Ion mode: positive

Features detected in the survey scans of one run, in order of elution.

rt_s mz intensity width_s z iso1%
186 443.009 3.0e3 2 - -
186 539.298 2.4e3 2 3 83
187 726.338 1.6e4 2 2 77
187 497.210 5.3e3 3 3 77
187 230.890 2.4e3 112 - -
187 745.315 2.2e3 3 2 71
187 258.130 2.4e3 2 - -
188 470.761 1.1e4 2 2 52
188 471.259 6.4e3 3 2 30
188 655.887 4.9e3 2 2 78
188 585.841 3.4e3 3 2 70
188 924.975 2.4e3 2 2 72
189 696.436 5.8e3 2 1 32
189 701.386 2.3e3 2 - -
189 258.133 2.2e3 4 - -
189 925.224 2.1e3 3 - -
189 713.421 8.4e3 2 - -
189 713.688 5.4e3 2 3 111
189 357.215 3.6e3 3 2 45
189 218.974 2.7e3 16 - -
190 173.079 3.3e3 3 - -
190 559.343 2.5e3 2 - -
190 249.918 2.3e3 22 - -
190 711.025 2.3e3 2 3 112
190 905.387 2.2e3 2 - -
190 217.107 7.4e3 3 - -
190 875.014 3.2e3 3 - -
190 260.185 3.0e3 2 - -
190 301.071 2.6e3 3 - -
190 245.917 2.3e3 12 - -
190 257.979 7.5e3 3 - -
190 875.215 3.2e3 2 - -
190 460.253 2.8e3 2 - -
190 874.808 2.6e3 2 - -
190 875.414 2.2e3 3 - -
190 204.105 5.0e3 2 - -
191 241.105 1.4e4 2 - -
191 195.963 2.2e3 8 - -
191 594.285 6.4e3 2 1 37
191 740.461 3.2e3 2 - -
191 249.915 2.1e3 3 - -
191 521.808 8.1e3 2 2 59
191 219.899 2.4e3 3 - -
192 837.996 5.3e3 3 - -
192 837.801 4.1e3 3 - -
192 838.194 4.1e3 3 - -
192 838.397 3.1e3 3 - -
192 837.791 4.3e3 2 - -
192 838.206 3.7e3 3 - -
192 188.068 2.7e3 4 - -
193 735.067 2.7e3 2 3 130
193 272.933 1.0e4 71 - -
193 286.227 7.5e3 2 2 37
193 452.223 2.3e3 2 - -
193 271.117 6.8e3 2 - -
193 854.814 3.3e3 2 - -
193 241.995 2.4e3 4 - -
193 854.613 2.3e3 3 - -
193 855.209 2.3e3 2 - -
194 199.189 3.8e3 114 - -
194 855.015 2.9e3 2 - -
194 672.445 2.6e3 2 - -
194 220.023 2.5e3 12 - -
194 689.897 3.0e3 2 - -
195 645.593 2.9e3 2 2 48
195 219.896 2.7e3 4 - -
195 645.342 2.4e3 3 2 103
196 817.794 2.4e3 3 - -
196 633.338 2.4e3 3 2 49
196 236.070 2.3e3 4 - -
196 622.347 4.8e3 2 2 72
196 641.323 2.3e3 2 2 59
196 259.203 1.2e4 2 1 14
197 249.915 2.4e3 3 - -
197 793.763 2.1e3 3 3 77
197 257.975 7.4e3 12 - -
197 553.777 6.0e3 3 2 39
197 553.529 5.2e3 3 2 84
197 737.700 3.1e3 3 3 119
197 236.073 2.2e3 4 - -
198 203.063 9.0e3 4 - -
198 553.782 5.4e3 3 2 43
198 256.168 2.7e3 2 - -
198 236.999 2.7e3 7 - -
198 299.110 1.7e4 3 1 13
198 315.075 3.9e3 2 - -
199 145.001 2.2e3 5 - -
199 732.588 3.0e3 2 2 59
199 736.385 2.2e3 3 2 77
199 666.851 2.2e3 3 2 65
199 285.131 1.1e4 2 - -
199 369.146 3.7e3 2 - -
199 732.834 2.8e3 2 - -
200 185.114 1.5e4 2 - -
200 248.165 4.7e3 2 - -
200 247.083 4.2e3 3 - -
200 988.227 3.9e3 3 - -
200 869.809 3.6e3 4 - -
200 725.014 3.0e3 4 - -
200 724.849 2.5e3 3 3 115
